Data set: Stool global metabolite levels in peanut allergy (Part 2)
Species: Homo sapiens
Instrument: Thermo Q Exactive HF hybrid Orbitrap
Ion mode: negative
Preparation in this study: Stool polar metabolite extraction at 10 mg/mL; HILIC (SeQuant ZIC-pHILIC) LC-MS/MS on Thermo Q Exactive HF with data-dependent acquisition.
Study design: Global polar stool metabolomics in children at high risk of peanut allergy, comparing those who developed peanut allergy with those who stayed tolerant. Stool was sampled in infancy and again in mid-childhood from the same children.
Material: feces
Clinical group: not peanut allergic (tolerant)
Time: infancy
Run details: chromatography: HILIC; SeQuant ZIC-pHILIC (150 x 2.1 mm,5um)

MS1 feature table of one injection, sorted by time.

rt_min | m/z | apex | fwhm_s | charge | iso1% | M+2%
0.05 | 90.9865 | 4.2e4 | 6 | - | - | -
0.05 | 89.0535 | 3.9e4 | 7 | - | - | -
0.08 | 83.0240 | 1.3e5 | 7 | - | - | -
0.08 | 167.0553 | 7.3e4 | 7 | - | - | -
0.11 | 106.0402 | 3.4e5 | 9 | - | - | -
0.11 | 207.0505 | 2.5e5 | 9 | 1 | 9 | -
0.11 | 75.0077 | 1.6e5 | 12 | - | - | -
0.11 | 109.0399 | 8.8e4 | 10 | - | - | -
0.11 | 145.0497 | 7.1e4 | 10 | - | - | -
0.11 | 239.0768 | 6.7e4 | 8 | - | - | -
0.11 | 209.0662 | 6.4e4 | 7 | - | - | -
0.11 | 181.0709 | 6.4e4 | 9 | - | - | -
0.11 | 132.0560 | 5.7e4 | 10 | - | - | -
0.11 | 91.9978 | 5.7e4 | 12 | - | - | -
0.11 | 134.0464 | 5.5e4 | 10 | - | - | -
0.13 | 124.0396 | 3.8e5 | 7 | - | - | -
0.13 | 135.0445 | 3.7e5 | 5 | - | - | -
0.13 | 108.0447 | 2.8e5 | 8 | - | - | -
0.13 | 164.0711 | 2.1e5 | 7 | 1 | 9 | -
0.13 | 131.0342 | 2.1e5 | 8 | - | - | -
0.13 | 71.0127 | 2.0e5 | 5 | - | - | -
0.13 | 146.0241 | 1.9e5 | 6 | - | - | -
0.13 | 85.0284 | 1.9e5 | 9 | - | - | -
0.13 | 179.0555 | 1.9e5 | 5 | - | - | -
0.13 | 151.0395 | 1.6e5 | 9 | - | - | -
0.13 | 122.0241 | 1.6e5 | 7 | - | - | -
0.13 | 281.2485 | 1.6e5 | 7 | - | - | -
0.13 | 193.0712 | 1.6e5 | 7 | - | - | -
0.13 | 128.0711 | 1.4e5 | 7 | - | - | -
0.13 | 199.1698 | 1.4e5 | 9 | - | - | -
0.13 | 80.0107 | 1.4e5 | 9 | - | - | -
0.13 | 94.0288 | 1.3e5 | 5 | - | - | -
0.13 | 74.0236 | 1.3e5 | 14 | - | - | -
0.13 | 146.9650 | 1.2e5 | 7 | - | - | -
0.13 | 142.0503 | 1.2e5 | 7 | - | - | -
0.13 | 135.0657 | 1.2e5 | 6 | - | - | -
0.13 | 100.0394 | 1.2e5 | 5 | - | - | -
0.13 | 84.9897 | 1.2e5 | 14 | - | - | -
0.13 | 124.0010 | 1.2e5 | 5 | - | - | -
0.13 | 150.0555 | 1.1e5 | 7 | - | - | -
0.13 | 98.9660 | 1.1e5 | 7 | - | - | -
0.13 | 110.0240 | 1.1e5 | 7 | - | - | -
0.13 | 122.9667 | 1.1e5 | 13 | - | - | -
0.13 | 117.0185 | 1.0e5 | 10 | - | - | -
0.13 | 143.0342 | 9.8e4 | 8 | - | - | -
0.13 | 160.0610 | 9.4e4 | 10 | - | - | -
0.13 | 144.0661 | 9.2e4 | 10 | - | - | -
0.13 | 143.0708 | 8.8e4 | 6 | - | - | -
0.13 | 136.0397 | 8.7e4 | 5 | - | - | -
0.13 | 145.0501 | 8.3e4 | 10 | - | - | -
0.13 | 112.0394 | 8.3e4 | 11 | - | - | -
0.13 | 163.0607 | 8.3e4 | 9 | - | - | -
0.13 | 171.1022 | 7.8e4 | 6 | - | - | -
0.13 | 165.0549 | 7.0e4 | 9 | - | - | -
0.13 | 137.1039 | 6.8e4 | 7 | - | - | -
0.13 | 156.0658 | 6.6e4 | 9 | - | - | -
0.13 | 154.0504 | 6.5e4 | 5 | - | - | -
0.13 | 123.0557 | 6.4e4 | 5 | - | - | -
0.13 | 95.0242 | 5.9e4 | 5 | - | - | -
0.13 | 227.2016 | 5.9e4 | 7 | - | - | -
0.13 | 140.0347 | 5.8e4 | 5 | - | - | -
0.13 | 83.0128 | 5.8e4 | 12 | - | - | -
0.13 | 128.9798 | 5.2e4 | 7 | - | - | -
0.13 | 181.0714 | 5.1e4 | 12 | - | - | -
0.13 | 126.0548 | 5.0e4 | 4 | - | - | -
0.13 | 113.0346 | 4.8e4 | 7 | - | - | -
0.13 | 127.0503 | 4.7e4 | 5 | - | - | -
0.13 | 118.0501 | 4.7e4 | 7 | - | - | -
0.13 | 165.0661 | 4.6e4 | 5 | - | - | -
0.13 | 137.0350 | 4.6e4 | 10 | - | - | -
0.13 | 112.0508 | 4.6e4 | 7 | - | - | -
0.13 | 109.0287 | 4.6e4 | 12 | - | - | -
0.13 | 99.0079 | 4.6e4 | 8 | - | - | -
0.13 | 138.0190 | 4.5e4 | 9 | - | - | -
0.13 | 119.0164 | 4.4e4 | 5 | - | - | -
0.13 | 145.0977 | 4.3e4 | 5 | - | - | -
0.13 | 147.0293 | 4.3e4 | 7 | - | - | -
0.13 | 194.0815 | 4.3e4 | 5 | - | - | -
0.13 | 151.0507 | 4.2e4 | 5 | - | - | -
0.13 | 96.0082 | 4.2e4 | 12 | - | - | -
0.13 | 179.0819 | 4.2e4 | 5 | - | - | -
0.13 | 141.0664 | 4.1e4 | 9 | - | - | -
0.13 | 183.1130 | 4.1e4 | 8 | - | - | -
0.13 | 167.0819 | 4.1e4 | 7 | - | - | -
0.13 | 147.0655 | 3.9e4 | 7 | - | - | -
0.13 | 225.0610 | 3.9e4 | 10 | - | - | -
0.13 | 164.0348 | 3.9e4 | 4 | - | - | -
0.13 | 132.0659 | 3.9e4 | 12 | - | - | -
0.13 | 301.2391 | 3.8e4 | 7 | - | - | -
0.15 | 115.0756 | 3.6e5 | 17 | - | - | -
0.15 | 283.2642 | 2.3e5 | 176 | 1 | 14 | -
0.15 | 171.1385 | 2.0e5 | 17 | - | - | -
0.15 | 89.0385 | 1.6e5 | 4 | - | - | -
0.15 | 165.0402 | 1.1e5 | 12 | - | - | -
0.15 | 233.1544 | 1.1e5 | 12 | - | - | -
0.15 | 129.0914 | 1.0e5 | 17 | - | - | -
0.15 | 86.0237 | 7.8e4 | 7 | - | - | -
0.15 | 162.0553 | 6.2e4 | 6 | - | - | -
0.15 | 199.0760 | 6.1e4 | 11 | - | - | -
0.15 | 241.2167 | 5.0e4 | 9 | - | - | -
